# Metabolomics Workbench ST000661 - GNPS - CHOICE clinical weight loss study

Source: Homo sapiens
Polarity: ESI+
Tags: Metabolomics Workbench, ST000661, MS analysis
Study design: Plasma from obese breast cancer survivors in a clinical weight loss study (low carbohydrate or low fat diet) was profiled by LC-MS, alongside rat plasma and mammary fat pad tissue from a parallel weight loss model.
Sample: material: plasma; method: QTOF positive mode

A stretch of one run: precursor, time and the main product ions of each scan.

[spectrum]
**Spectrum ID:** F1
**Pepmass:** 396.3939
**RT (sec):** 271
#mass/charge,Abundance
59.065,100
396.398,24
149.023,17
379.209,9
338.339,7

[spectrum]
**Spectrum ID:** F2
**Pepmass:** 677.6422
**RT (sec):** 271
#mass/charge,Abundance
339.345,100
340.348,53
338.342,50
322.319,12
323.322,6
304.309,5

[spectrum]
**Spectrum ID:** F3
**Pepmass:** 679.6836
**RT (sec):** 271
#mass/charge,Abundance
340.347,100
679.691,88
339.352,54
341.348,33
338.338,31
342.356,24
496.473,8
341.365,7
198.184,5
340.382,5

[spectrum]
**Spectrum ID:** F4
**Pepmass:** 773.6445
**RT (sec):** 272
#mass/charge,Abundance
436.310,100
773.641,59
376.290,12
184.074,6

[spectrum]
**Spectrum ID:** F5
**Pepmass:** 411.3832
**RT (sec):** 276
#mass/charge,Abundance
217.018,100
109.102,42
411.382,40
393.373,9
127.113,9
67.058,4

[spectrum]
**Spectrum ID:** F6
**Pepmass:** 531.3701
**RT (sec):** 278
#mass/charge,Abundance
531.374,100
59.066,18
471.052,2

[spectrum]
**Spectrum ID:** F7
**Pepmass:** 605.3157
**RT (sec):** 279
#mass/charge,Abundance
605.317,100
411.048,53
217.018,40
587.046,6

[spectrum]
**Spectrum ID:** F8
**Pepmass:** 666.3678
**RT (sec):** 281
#mass/charge,Abundance
621.310,100
666.368,91
509.185,13
565.248,9

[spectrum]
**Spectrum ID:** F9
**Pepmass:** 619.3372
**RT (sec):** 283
#mass/charge,Abundance
509.183,100
565.245,56
223.050,35
335.174,32
431.142,18

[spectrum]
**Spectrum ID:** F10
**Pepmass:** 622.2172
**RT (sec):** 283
#mass/charge,Abundance
510.190,100
566.252,71
509.186,43
454.127,31
223.052,22
453.123,21
279.116,19
336.182,17
565.249,16
335.178,14
280.118,14
272.210,13
224.056,12
434.158,11

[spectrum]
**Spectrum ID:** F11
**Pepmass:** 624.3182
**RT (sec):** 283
#mass/charge,Abundance
624.320,100
512.195,19
568.258,16
511.192,13
456.128,4
510.189,4
567.255,4
622.314,4
455.130,4
223.053,4
224.056,4
454.124,3
280.118,2
336.180,2

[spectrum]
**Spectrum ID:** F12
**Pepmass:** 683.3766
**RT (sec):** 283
#mass/charge,Abundance
623.318,100
511.192,22
622.313,21
567.255,20
510.190,14
566.251,8
455.128,5
454.128,4
621.317,4

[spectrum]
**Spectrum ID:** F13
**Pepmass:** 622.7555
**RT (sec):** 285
#mass/charge,Abundance
510.189,100
566.251,72
509.185,32
454.125,31
223.052,24
453.122,16
279.114,14
336.181,14
280.118,13
224.056,11
434.158,11
335.179,10
565.248,9
272.209,9

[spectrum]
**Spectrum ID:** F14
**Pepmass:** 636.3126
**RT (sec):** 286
#mass/charge,Abundance
619.309,100
621.316,94
441.992,89
618.013,50
617.990,21
622.307,20
434.158,12
339.880,11
636.318,10
223.060,9
510.171,4
419.728,4

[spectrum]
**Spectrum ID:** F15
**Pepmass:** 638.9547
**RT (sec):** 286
#mass/charge,Abundance
621.310,100
622.315,25
509.186,24
565.248,17
453.123,5
335.179,5

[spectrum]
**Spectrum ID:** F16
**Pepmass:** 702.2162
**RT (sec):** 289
#mass/charge,Abundance
702.212,100
355.071,57
371.102,54
429.089,37
445.121,37
341.019,24
281.052,15
667.178,13
223.064,13
267.000,10
297.083,9
519.138,5
207.031,4
315.096,4

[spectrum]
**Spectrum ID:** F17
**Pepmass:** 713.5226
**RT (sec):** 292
#mass/charge,Abundance
713.518,100
654.440,23
530.448,15
653.374,8
696.528,1
677.344,1
653.146,1
487.470,1

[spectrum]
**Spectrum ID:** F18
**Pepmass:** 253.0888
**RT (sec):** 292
#mass/charge,Abundance
195.036,100
116.969,81
59.064,49
253.089,9
134.980,6

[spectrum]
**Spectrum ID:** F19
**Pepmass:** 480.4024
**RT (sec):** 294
#mass/charge,Abundance
480.400,100
445.368,97
463.380,93
403.374,33
385.343,23
385.362,10
167.073,9
249.185,7
127.037,6
187.132,6
399.364,5
177.087,5

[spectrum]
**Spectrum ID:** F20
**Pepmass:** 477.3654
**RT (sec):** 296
#mass/charge,Abundance
59.065,100
195.036,28
59.073,16
417.305,10

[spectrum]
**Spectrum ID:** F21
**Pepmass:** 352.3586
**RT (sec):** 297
#mass/charge,Abundance
352.357,100
335.329,18
317.320,16
279.297,4
95.087,3
125.100,3
111.083,3
69.075,2
57.071,2
149.135,1
148.888,1
146.876,1

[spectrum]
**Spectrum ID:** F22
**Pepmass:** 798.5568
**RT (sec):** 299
#mass/charge,Abundance
798.557,100
184.073,21
780.543,7
780.567,4
615.495,2
185.072,1
681.478,1

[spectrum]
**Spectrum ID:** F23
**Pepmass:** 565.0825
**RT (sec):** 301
#mass/charge,Abundance
371.055,100
195.036,27
329.007,16
565.087,7
310.996,7
353.045,4

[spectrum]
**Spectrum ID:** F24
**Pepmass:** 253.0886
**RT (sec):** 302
#mass/charge,Abundance
195.036,100
116.969,82
59.065,47
253.091,7
134.979,6

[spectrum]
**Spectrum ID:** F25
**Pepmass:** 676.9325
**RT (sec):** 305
#mass/charge,Abundance
184.074,100
185.077,18
125.001,5

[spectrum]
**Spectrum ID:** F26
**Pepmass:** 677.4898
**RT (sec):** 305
#mass/charge,Abundance
184.074,100
185.077,35
186.079,16

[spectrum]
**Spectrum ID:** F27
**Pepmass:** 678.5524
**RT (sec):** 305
#mass/charge,Abundance
678.551,100
184.074,34
185.077,16
186.077,14
187.080,2
660.540,1

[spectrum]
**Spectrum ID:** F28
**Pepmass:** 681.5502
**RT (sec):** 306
#mass/charge,Abundance
681.550,100
622.480,37
621.307,22
498.488,17
509.183,9
468.475,5
639.320,4
565.242,4
492.472,3
565.267,3
474.470,3
453.121,2
184.074,2
335.177,2

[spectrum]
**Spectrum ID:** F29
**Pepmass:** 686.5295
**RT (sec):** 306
#mass/charge,Abundance
686.527,100
675.544,27
638.449,19
492.485,19
474.469,17
498.505,8
514.467,7
184.071,7
280.267,5
675.520,5
184.078,4
340.257,3
656.975,2
440.786,2

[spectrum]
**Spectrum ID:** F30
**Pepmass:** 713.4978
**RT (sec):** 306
#mass/charge,Abundance
713.498,100
654.427,24
184.073,9
530.439,3
503.287,3
444.212,2
711.211,2
162.957,2
475.256,2

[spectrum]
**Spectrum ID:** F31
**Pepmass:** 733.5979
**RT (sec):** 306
#mass/charge,Abundance
675.542,100
184.074,35
733.595,13

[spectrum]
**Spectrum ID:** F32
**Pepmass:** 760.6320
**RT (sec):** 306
#mass/charge,Abundance
760.628,100
184.073,15
86.098,6
198.088,3
689.556,2
758.219,1
697.512,1
498.310,1

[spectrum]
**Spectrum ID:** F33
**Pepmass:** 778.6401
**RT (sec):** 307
#mass/charge,Abundance
778.643,100
184.073,15
104.107,12
760.487,3
743.611,2
736.012,2
444.218,1
125.001,1
776.172,1
184.096,1
689.585,1
654.403,1
593.523,1

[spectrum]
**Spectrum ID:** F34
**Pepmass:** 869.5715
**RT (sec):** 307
#mass/charge,Abundance
675.542,100
184.073,26
869.571,18

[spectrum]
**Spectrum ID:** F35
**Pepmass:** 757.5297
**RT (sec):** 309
#mass/charge,Abundance
757.536,100
697.526,37
638.450,11
698.458,6
514.458,5
699.531,4
184.074,3

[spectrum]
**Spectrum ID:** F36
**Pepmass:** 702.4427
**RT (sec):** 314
#mass/charge,Abundance
184.074,100
185.077,20

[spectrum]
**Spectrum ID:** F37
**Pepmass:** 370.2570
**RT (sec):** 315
#mass/charge,Abundance
370.260,100
162.946,35
361.251,24
262.253,17
361.278,9
222.023,6
166.061,5
232.976,5
118.920,4
136.930,4
79.060,3
239.141,2
86.094,2
104.106,2

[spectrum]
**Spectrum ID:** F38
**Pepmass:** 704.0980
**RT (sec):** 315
#mass/charge,Abundance
184.073,100
185.076,33
186.079,20
685.554,5
702.566,5

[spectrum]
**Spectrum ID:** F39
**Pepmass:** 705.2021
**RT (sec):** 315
#mass/charge,Abundance
184.072,100
185.080,45
186.089,33
701.567,7

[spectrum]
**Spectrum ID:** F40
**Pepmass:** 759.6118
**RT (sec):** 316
#mass/charge,Abundance
701.560,100
184.073,34

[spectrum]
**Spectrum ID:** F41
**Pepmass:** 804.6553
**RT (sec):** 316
#mass/charge,Abundance
804.657,100
184.075,6
104.107,5
745.473,3
786.598,3
720.543,2
429.376,1
621.493,1
802.084,1
799.509,1
740.446,1
723.526,1
650.421,1
621.463,1

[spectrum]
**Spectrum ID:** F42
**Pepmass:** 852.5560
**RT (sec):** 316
#mass/charge,Abundance
852.555,100
184.074,21
575.508,12
849.847,4
834.592,4
834.626,3
664.465,1
834.558,1

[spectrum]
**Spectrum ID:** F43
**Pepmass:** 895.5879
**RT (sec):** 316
#mass/charge,Abundance
701.560,100
184.073,22
895.587,17

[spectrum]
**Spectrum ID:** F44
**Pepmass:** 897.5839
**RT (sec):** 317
#mass/charge,Abundance
703.564,100
702.561,37
184.074,23
185.076,7
701.544,4

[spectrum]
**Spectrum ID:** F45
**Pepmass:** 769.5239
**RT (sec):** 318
#mass/charge,Abundance
739.511,100
184.076,18
724.546,16
723.544,15
664.458,11
451.233,10
500.486,8
701.561,8
586.515,8
480.762,7
628.542,7
709.387,5
739.557,5
622.348,5

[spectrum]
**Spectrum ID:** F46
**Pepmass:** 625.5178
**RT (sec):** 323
#mass/charge,Abundance
625.522,100
195.036,98
116.969,13
431.343,7
339.297,5

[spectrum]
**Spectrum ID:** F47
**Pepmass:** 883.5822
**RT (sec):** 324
#mass/charge,Abundance
689.559,100
184.073,25
883.588,23

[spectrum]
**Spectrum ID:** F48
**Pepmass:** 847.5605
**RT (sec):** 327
#mass/charge,Abundance
847.568,100
787.526,49
830.520,12
788.547,9
184.073,9
711.536,9
770.510,8
788.534,6
219.182,5
829.597,5
686.374,4
787.460,3
788.484,3
711.506,3

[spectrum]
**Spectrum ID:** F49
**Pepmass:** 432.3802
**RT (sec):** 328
#mass/charge,Abundance
432.381,100
195.035,16
167.096,16
415.257,9
238.086,8
167.070,8
116.970,7
165.090,5
166.090,4
57.075,4
238.110,4
166.109,3
166.062,3
237.082,3

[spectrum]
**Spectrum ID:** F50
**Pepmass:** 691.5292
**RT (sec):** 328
#mass/charge,Abundance
184.074,100
185.076,33
186.077,16

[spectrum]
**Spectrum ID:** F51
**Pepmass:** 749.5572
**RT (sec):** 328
#mass/charge,Abundance
749.552,100
690.482,28
566.491,18
184.074,3
691.564,2
711.540,1
691.587,1

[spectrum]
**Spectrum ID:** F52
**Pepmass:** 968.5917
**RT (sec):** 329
#mass/charge,Abundance
774.565,100
968.598,38
184.073,13
908.504,6

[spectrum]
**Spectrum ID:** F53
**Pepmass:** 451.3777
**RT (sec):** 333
#mass/charge,Abundance
451.378,100
409.337,53
177.091,23
391.327,23
179.102,17
59.068,16
251.173,14
390.979,12
293.216,11
421.764,10
151.078,9
321.241,9
279.199,8
265.174,8

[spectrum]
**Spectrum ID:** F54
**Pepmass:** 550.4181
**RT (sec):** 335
#mass/charge,Abundance
550.424,100
378.409,26
396.432,16
532.410,7
532.434,2

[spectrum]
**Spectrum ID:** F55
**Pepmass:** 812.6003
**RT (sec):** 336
#mass/charge,Abundance
219.176,100
754.536,72
184.074,29
203.144,12
752.514,9
794.613,8
794.577,8

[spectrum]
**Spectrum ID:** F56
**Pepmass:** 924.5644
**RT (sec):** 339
#mass/charge,Abundance
730.536,100
924.568,31
806.508,14
184.074,12

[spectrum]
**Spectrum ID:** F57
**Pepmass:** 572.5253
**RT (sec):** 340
#mass/charge,Abundance
572.526,100
554.512,71
429.371,43
282.282,20
447.384,16
536.500,13
165.091,10
554.437,9
264.268,7
554.545,6
526.454,5
554.411,4
300.294,4
480.380,4

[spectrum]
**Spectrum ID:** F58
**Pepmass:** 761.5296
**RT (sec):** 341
#mass/charge,Abundance
184.074,100
703.578,32
756.551,29
125.000,6

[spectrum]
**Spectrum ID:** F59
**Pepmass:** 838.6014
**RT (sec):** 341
#mass/charge,Abundance
780.551,100
838.609,27
184.073,19
578.524,4

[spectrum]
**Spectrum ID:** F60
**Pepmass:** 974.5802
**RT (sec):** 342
#mass/charge,Abundance
780.553,100
974.580,23
184.073,12

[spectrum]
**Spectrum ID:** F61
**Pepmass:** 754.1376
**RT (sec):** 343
#mass/charge,Abundance
184.073,100
727.557,37
667.467,27
184.092,23
524.319,8

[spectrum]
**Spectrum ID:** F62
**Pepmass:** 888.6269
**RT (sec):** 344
#mass/charge,Abundance
830.567,100
184.074,15

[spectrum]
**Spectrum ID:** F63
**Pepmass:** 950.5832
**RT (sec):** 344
#mass/charge,Abundance
756.552,100
950.587,21
184.075,12
754.135,5

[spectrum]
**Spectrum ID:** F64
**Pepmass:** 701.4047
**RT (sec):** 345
#mass/charge,Abundance
184.074,100
683.558,9

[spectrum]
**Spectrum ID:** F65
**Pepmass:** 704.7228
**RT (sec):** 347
#mass/charge,Abundance
184.074,100
185.076,41
686.567,14
184.857,10
125.001,9
702.347,9
184.967,4

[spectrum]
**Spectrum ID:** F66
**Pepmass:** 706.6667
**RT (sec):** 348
#mass/charge,Abundance
184.074,100
185.077,48
186.078,36
187.081,6
688.571,5

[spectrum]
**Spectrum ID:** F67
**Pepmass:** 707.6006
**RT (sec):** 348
#mass/charge,Abundance
184.072,100
186.078,57
185.076,50
187.082,14
125.000,5

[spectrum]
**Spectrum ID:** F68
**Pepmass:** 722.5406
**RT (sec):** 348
#mass/charge,Abundance
722.547,100
682.457,14
520.507,12
502.498,10
693.020,7
184.071,6
720.250,3
280.260,2
502.559,2
184.093,1
264.277,1
418.209,1

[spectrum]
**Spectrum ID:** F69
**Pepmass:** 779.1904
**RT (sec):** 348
#mass/charge,Abundance
184.074,100
371.268,24

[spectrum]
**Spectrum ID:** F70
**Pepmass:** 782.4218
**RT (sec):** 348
#mass/charge,Abundance
184.074,100
185.076,22
186.078,8
780.083,7

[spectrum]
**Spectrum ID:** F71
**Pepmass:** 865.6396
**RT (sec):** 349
#mass/charge,Abundance
865.638,100
807.571,27
847.621,14
184.073,8
794.569,6
521.509,5
523.517,5
522.517,4
86.099,4
806.564,2
520.502,2
198.088,2
264.269,2
265.272,2

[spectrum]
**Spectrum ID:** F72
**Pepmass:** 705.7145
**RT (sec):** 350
#mass/charge,Abundance
184.074,100
185.077,50
186.078,25
687.568,7
703.337,5
125.001,5

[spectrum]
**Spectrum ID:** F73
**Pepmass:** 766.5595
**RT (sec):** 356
#mass/charge,Abundance
707.462,100
583.469,79
184.074,30
561.489,22
146.982,12
708.530,12
708.561,6
625.512,5
764.083,5
524.318,5
764.112,5
705.251,4
465.244,4

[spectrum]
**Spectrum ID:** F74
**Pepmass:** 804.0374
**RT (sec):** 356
#mass/charge,Abundance
745.562,100
745.477,86
620.471,62
184.074,54
744.475,46
778.527,32
772.499,16
617.421,14
621.479,14
621.453,11
619.477,11
595.472,10
583.482,10
802.516,8

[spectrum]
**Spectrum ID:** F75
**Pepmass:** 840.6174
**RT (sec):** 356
#mass/charge,Abundance
782.568,100
184.073,26

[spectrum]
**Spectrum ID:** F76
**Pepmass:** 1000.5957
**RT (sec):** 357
#mass/charge,Abundance
806.570,100
1000.601,22
184.074,11

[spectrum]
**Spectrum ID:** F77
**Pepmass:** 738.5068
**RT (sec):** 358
#mass/charge,Abundance
597.487,100
738.516,83
313.274,12

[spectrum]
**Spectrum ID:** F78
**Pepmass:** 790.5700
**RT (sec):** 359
#mass/charge,Abundance
790.575,100
732.553,82
184.073,32
369.351,5

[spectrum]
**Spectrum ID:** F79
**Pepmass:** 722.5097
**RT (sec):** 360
#mass/charge,Abundance
722.504,100
581.494,60
184.074,15
581.520,9

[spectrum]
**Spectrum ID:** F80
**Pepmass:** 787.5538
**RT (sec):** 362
#mass/charge,Abundance
787.555,100
184.072,25
185.073,9
184.090,8
678.466,5
679.468,2

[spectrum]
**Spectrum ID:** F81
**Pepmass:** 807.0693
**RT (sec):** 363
#mass/charge,Abundance
184.074,100
125.000,10
804.012,8
86.099,5

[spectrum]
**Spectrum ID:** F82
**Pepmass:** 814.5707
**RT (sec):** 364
#mass/charge,Abundance
814.575,100
184.073,62
806.568,21
125.001,9
673.514,4
496.336,3
623.496,3
166.064,3
550.345,3
806.609,3

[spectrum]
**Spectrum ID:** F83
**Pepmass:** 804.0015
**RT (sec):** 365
#mass/charge,Abundance
184.073,100
782.574,42
743.623,17
783.584,13
185.079,11

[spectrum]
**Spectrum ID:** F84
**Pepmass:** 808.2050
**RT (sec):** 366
#mass/charge,Abundance
184.074,100
185.077,15
125.001,6

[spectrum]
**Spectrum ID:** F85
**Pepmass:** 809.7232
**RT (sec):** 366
#mass/charge,Abundance
184.074,100
185.077,41
186.078,27
807.009,7

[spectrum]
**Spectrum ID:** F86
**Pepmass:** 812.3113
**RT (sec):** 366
#mass/charge,Abundance
184.073,100
809.578,86
185.076,34
782.562,33
186.077,24
807.583,13
184.094,9
125.001,8

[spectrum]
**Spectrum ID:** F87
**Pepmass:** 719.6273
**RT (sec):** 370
#mass/charge,Abundance
184.074,100
185.077,29
186.079,10
701.595,4

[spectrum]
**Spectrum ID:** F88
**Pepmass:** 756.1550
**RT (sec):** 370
#mass/charge,Abundance
184.072,100
184.093,5

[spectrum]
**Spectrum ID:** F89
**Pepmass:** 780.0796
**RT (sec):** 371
#mass/charge,Abundance
759.578,100
184.074,93
758.559,54
760.583,31
760.609,11
721.482,11
759.547,5
185.068,5

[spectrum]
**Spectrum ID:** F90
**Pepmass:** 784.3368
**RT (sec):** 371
#mass/charge,Abundance
184.074,100
185.076,21
186.078,6
125.000,5
782.087,4

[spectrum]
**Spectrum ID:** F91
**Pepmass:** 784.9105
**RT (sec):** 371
#mass/charge,Abundance
184.074,100
185.076,39
186.078,16
782.086,8
125.000,5
